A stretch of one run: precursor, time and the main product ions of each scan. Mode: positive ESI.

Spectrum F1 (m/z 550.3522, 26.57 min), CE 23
strong (>30%): 88.123 90.128 98.950 117.845 206.946 392.349

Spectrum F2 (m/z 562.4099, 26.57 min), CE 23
strong (>30%): 81.078 81.935 369.658 493.673 506.562

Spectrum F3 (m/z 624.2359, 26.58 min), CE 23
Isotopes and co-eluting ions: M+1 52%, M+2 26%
strong (>30%): 70.529 83.667 166.332 277.880 407.785

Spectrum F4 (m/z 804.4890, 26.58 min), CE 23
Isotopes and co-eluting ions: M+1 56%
strong (>30%): 89.060 105.070 133.086 177.112 206.219 373.217 599.562

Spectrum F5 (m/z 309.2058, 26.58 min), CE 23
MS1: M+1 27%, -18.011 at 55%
strong (>30%): 53.057 59.424 63.727 75.285 96.781 124.476 158.361 225.847

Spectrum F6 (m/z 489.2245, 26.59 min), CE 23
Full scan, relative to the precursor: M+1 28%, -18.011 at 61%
strong (>30%): 489.225
weak (<5%): 82.038 215.074 231.295 261.919 269.990 293.307 319.779 350.866 382.656

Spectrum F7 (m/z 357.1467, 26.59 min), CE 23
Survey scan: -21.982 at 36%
strong (>30%): 357.147
medium (5-30%): 57.064 224.912 265.770 325.671

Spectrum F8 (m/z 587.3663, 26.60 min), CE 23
strong (>30%): 77.065 89.060 105.070 133.086 207.208 295.918 360.016 561.126

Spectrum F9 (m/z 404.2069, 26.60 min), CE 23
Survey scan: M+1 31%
strong (>30%): 54.921 99.109 119.838 121.953 396.899

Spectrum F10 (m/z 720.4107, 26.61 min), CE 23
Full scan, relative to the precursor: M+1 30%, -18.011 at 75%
strong (>30%): 256.037 284.173 382.829 393.004 494.079

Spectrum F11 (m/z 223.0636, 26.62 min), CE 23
strong (>30%): 223.063
medium (5-30%): 75.878 90.988 207.081

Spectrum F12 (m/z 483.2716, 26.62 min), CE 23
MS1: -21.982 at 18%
strong (>30%): 89.060 133.086 177.112 294.959 322.115 327.201 467.359

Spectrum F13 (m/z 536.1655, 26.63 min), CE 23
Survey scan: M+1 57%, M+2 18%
strong (>30%): 281.052 299.061 415.037 503.108
medium (5-30%): 114.136 144.141 288.280 350.054 483.831

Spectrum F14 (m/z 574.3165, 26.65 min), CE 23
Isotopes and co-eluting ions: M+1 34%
strong (>30%): 62.607 94.005 106.523 113.630 168.255 226.604 234.151 436.490

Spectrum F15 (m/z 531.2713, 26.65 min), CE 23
strong (>30%): 531.271
weak (<5%): 81.116 110.856 204.248 226.046 311.202 384.093 489.846

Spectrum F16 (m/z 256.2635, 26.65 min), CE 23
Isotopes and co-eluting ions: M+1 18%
strong (>30%): 256.263

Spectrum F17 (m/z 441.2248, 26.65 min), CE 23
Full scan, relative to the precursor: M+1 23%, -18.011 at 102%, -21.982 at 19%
strong (>30%): 441.225
weak (<5%): 54.017 54.073 65.938 90.093 154.002 191.850 242.011 410.909

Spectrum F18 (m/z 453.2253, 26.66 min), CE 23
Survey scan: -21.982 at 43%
strong (>30%): 453.224
medium (5-30%): 87.031 110.898 133.086

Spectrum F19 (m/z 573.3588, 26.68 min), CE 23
strong (>30%): 89.060 105.070 133.086 351.255 556.412
medium (5-30%): 332.320 519.843

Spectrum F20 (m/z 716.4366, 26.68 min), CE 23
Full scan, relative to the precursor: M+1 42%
strong (>30%): 89.060 133.086 152.946 177.113 177.784 380.655 393.304 451.751 471.210

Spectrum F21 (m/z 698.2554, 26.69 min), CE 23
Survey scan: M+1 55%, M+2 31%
strong (>30%): 104.002 203.906 221.085 239.096 295.103 369.123 370.005 373.894 547.603

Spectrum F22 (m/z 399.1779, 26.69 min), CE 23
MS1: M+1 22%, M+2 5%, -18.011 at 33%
strong (>30%): 399.178
weak (<5%): 116.107 134.117 150.051 173.787 176.193 199.073 207.155 299.162 380.352 390.389 391.010

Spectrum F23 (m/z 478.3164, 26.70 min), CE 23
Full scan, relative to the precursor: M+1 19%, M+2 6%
strong (>30%): 119.906 151.123 161.000 264.780

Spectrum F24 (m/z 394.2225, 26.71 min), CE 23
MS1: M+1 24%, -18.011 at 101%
strong (>30%): 123.970 278.704

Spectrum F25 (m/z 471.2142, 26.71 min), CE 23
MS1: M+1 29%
strong (>30%): 471.214
weak (<5%): 89.880 130.902 161.001 168.825 200.200 278.030 313.374

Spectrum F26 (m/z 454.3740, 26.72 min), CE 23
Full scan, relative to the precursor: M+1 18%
strong (>30%): 145.990 202.089 242.029 273.155 283.176 380.855 388.896

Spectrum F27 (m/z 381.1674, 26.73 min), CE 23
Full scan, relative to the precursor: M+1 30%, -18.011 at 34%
strong (>30%): 381.167
weak (<5%): 127.932 163.826 337.691

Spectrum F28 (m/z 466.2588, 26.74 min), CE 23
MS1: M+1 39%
strong (>30%): 69.023 74.076 80.067 92.110 188.984 451.988

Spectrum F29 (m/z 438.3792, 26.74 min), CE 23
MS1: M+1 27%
strong (>30%): 52.448 59.265 71.647 77.278 83.670 90.561 107.375 118.925 155.421 239.149

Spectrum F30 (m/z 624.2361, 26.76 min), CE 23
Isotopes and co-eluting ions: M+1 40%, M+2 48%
strong (>30%): 74.880 221.086 239.095 295.104 303.100 369.123 442.096 451.353 538.833

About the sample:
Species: Homo sapiens
Mass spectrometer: Thermo Orbitrap Exploris 240
Time: 48 hours post infection
Material: cultured fibroblast cells
Treatment: mock infection
Strain: HFF-hTERT fibroblasts
Run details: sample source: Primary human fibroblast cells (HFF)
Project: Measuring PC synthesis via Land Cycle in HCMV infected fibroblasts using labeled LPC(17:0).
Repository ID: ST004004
